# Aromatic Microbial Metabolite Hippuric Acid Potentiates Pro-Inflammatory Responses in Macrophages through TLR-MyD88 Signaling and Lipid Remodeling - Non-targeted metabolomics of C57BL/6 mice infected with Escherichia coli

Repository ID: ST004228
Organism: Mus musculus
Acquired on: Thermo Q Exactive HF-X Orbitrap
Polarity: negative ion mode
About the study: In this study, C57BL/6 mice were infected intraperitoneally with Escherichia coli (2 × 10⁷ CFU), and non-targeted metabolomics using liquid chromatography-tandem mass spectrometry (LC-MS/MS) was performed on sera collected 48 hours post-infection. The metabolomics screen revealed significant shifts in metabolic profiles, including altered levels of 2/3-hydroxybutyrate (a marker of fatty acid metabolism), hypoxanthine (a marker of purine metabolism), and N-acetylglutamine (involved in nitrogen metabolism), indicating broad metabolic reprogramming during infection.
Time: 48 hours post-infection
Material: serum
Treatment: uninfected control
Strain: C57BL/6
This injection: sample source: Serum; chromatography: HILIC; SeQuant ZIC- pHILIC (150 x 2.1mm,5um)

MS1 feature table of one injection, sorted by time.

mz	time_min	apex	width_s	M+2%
140.0717	7.85	2.4e5	48	-
114.0307	7.87	8.7e5	3	-
341.1719	7.87	4.9e5	9	-
208.9346	7.88	2.6e6	8	-
121.0294	7.88	2.4e6	7	-
158.0400	7.88	1.4e6	4	-
210.9317	7.88	9.3e5	9	-
165.0193	7.88	5.6e5	16	-
163.0401	7.88	4.5e5	10	-
196.0649	7.88	4.5e5	9	-
159.0775	7.88	4.4e5	10	-
272.0544	7.88	3.8e5	9	-
286.9120	7.88	3.0e5	8	-
182.0708	7.88	2.4e5	9	-
193.0134	7.90	2.9e6	8	33
87.0087	7.90	1.6e6	4	-
391.1549	7.90	7.4e5	11	29
383.1228	7.90	6.4e5	9	-
238.0253	7.90	6.0e5	8	39
354.0320	7.90	3.7e5	12	-
189.0905	7.90	3.6e5	10	-
202.0486	7.92	2.4e5	13	-
214.9954	7.92	2.4e5	9	-
114.0308	7.94	2.2e6	11	-
97.0043	7.94	1.3e6	13	-
338.1110	7.94	6.6e5	10	-
158.0337	7.94	5.1e5	11	-
160.0614	7.94	4.9e5	12	-
336.8986	7.94	3.7e5	18	-
138.0196	7.96	3.3e6	22	-
87.0088	7.96	1.7e6	4	-
217.0485	7.96	1.2e6	16	-
360.0928	7.96	7.0e5	10	-
96.9773	7.96	6.7e5	39	-
164.0387	7.96	6.2e5	9	-
219.0456	7.96	4.4e5	16	-
143.1077	7.98	2.7e6	26	-
121.0295	8.00	2.2e6	12	-
315.0810	8.00	1.0e6	10	-
87.0451	8.02	1.5e6	5	-
299.0248	8.02	1.4e6	11	-
337.0629	8.02	1.1e6	9	-
274.1047	8.02	6.7e5	10	-
363.0797	8.02	6.5e5	9	-
387.0783	8.02	4.3e5	10	-
298.0285	8.02	3.1e5	11	-
385.1163	8.03	4.3e6	8	-
101.0608	8.03	1.9e6	33	-
377.0023	8.03	1.4e6	11	-
368.1247	8.03	1.2e6	14	12
76.9700	8.03	1.1e6	7	-
399.0953	8.03	1.1e6	7	-
384.1199	8.03	8.9e5	8	-
362.0268	8.03	4.4e5	10	-
395.0128	8.03	3.9e5	12	-
285.0618	8.03	3.8e5	9	-
376.0059	8.03	3.7e5	11	-
177.0405	8.03	3.4e5	10	-
548.1514	8.03	2.4e5	10	-
91.0221	8.05	3.5e6	33	-
87.0088	8.05	2.0e6	8	-
363.0232	8.05	1.6e6	11	7
102.0560	8.05	1.3e6	24	-
371.1368	8.05	1.2e6	9	-
285.0456	8.05	5.3e5	11	-
370.1405	8.05	3.2e5	10	-
454.9798	8.05	2.4e5	11	-
332.1254	8.07	5.6e5	9	-
441.0003	8.07	2.8e5	10	-
381.0849	8.07	2.4e5	11	-
129.0193	8.09	3.5e6	20	-
147.0299	8.09	3.2e6	21	-
215.0328	8.09	6.7e5	5	-
194.9059	8.09	6.6e5	19	-
170.9969	8.09	4.5e5	24	-
191.0199	8.11	4.5e6	11	-
87.0088	8.11	2.2e6	12	-
369.1212	8.11	9.4e5	8	-
383.1005	8.11	7.4e5	9	-
254.0155	8.11	3.6e5	17	-
172.9579	8.13	1.1e6	16	-
280.1039	8.13	4.8e5	8	-
182.0320	8.13	3.1e5	9	-
93.0346	8.15	4.3e6	10	-
215.0330	8.15	2.2e6	6	-
121.0295	8.15	2.1e6	10	-
100.9856	8.15	2.4e5	37	-
179.0562	8.17	1.4e6	7	-
123.9020	8.17	1.1e6	19	-
308.0989	8.17	1.1e6	11	-
95.9802	8.17	9.9e5	361	-
113.0244	8.17	7.6e5	8	-
165.0405	8.18	4.2e6	8	-
96.9698	8.18	4.1e6	17	-
869.7164	8.20	5.0e5	11	-
157.1234	8.22	2.5e6	9	-
71.0138	8.22	7.0e5	11	-
869.8167	8.22	5.9e5	11	-
869.9171	8.22	5.0e5	10	-
320.0923	8.22	3.2e5	10	-
